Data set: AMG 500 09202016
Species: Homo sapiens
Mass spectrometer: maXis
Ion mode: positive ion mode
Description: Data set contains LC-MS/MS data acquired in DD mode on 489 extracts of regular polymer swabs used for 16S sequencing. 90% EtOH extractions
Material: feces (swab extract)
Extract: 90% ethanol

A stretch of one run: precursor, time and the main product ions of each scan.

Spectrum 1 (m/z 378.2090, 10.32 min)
[356.1995:22]
[355.1934:100]
[354.1844:10]
[353.1770:27]
[337.1765:27]
[336.1720:14]
[335.1634:29]
[333.1530:9]
[199.0055:10]
[138.9824:15]

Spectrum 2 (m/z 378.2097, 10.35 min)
[357.1952:10]
[356.1913:21]
[355.1920:100]
[353.1779:26]
[337.1715:10]
[336.1736:12]
[335.1687:61]
[334.1639:9]
[333.1529:22]
[164.9987:10]

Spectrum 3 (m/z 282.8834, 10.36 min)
[259.8925:100]
[254.8869:28]
[252.8906:32]
[236.8813:29]
[226.8925:30]
[215.8990:30]
[213.9055:26]
[208.8905:36]
[188.9274:35]
[153.1180:28]

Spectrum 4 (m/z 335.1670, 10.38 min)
[335.1698:100]
[333.1481:43]
[269.8806:16]
[254.8766:15]
[226.8943:19]
[184.9901:17]
[177.0131:19]
[166.0068:15]
[164.9995:34]
[140.9871:17]

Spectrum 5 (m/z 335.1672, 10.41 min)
[335.1661:100]
[333.1538:65]
[332.8576:25]
[286.8790:22]
[275.0719:21]
[207.0777:27]
[180.9902:22]
[149.0101:21]
[146.9775:23]
[116.9611:24]

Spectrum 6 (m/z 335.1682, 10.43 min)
[335.1637:100]
[333.1549:14]
[281.8701:10]
[252.0789:8]
[243.0663:9]
[228.0629:9]
[182.0311:9]
[164.9956:17]
[163.0198:11]
[141.0034:11]

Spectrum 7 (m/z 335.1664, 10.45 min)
[335.1664:100]
[333.1483:51]
[283.1162:23]
[282.8802:25]
[281.0988:24]
[279.0770:25]
[187.0052:32]
[180.9880:24]
[165.0007:27]
[149.0056:35]

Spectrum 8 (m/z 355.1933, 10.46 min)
[355.1893:100]
[332.8703:24]
[331.8587:38]
[329.9126:23]
[315.0891:29]
[233.8376:32]
[224.0470:23]
[174.9995:28]
[145.9978:25]
[137.9714:30]

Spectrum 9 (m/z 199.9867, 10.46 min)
[177.0216:18]
[176.9704:100]
[169.9930:19]
[153.9524:57]
[146.9630:73]
[135.9438:77]
[128.9521:39]
[114.9730:29]
[90.9478:24]
[89.9388:27]

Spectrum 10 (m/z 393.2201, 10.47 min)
[365.1994:42]
[348.1924:44]
[347.1855:100]
[330.1766:28]
[329.1699:29]
[327.1718:21]
[307.1352:23]
[201.0219:22]
[174.9969:19]
[149.0236:48]

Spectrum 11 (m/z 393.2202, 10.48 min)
[365.1997:54]
[347.1878:100]
[329.1813:35]
[327.1673:18]
[325.1451:31]
[311.1705:17]
[282.8827:16]
[256.8844:16]
[140.9998:16]
[104.9608:15]

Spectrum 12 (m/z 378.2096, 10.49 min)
[356.1980:21]
[355.1919:100]
[354.8053:3]
[354.1842:4]
[353.1768:17]
[351.1595:4]
[337.1792:12]
[336.1686:16]
[335.1664:36]
[333.1490:6]
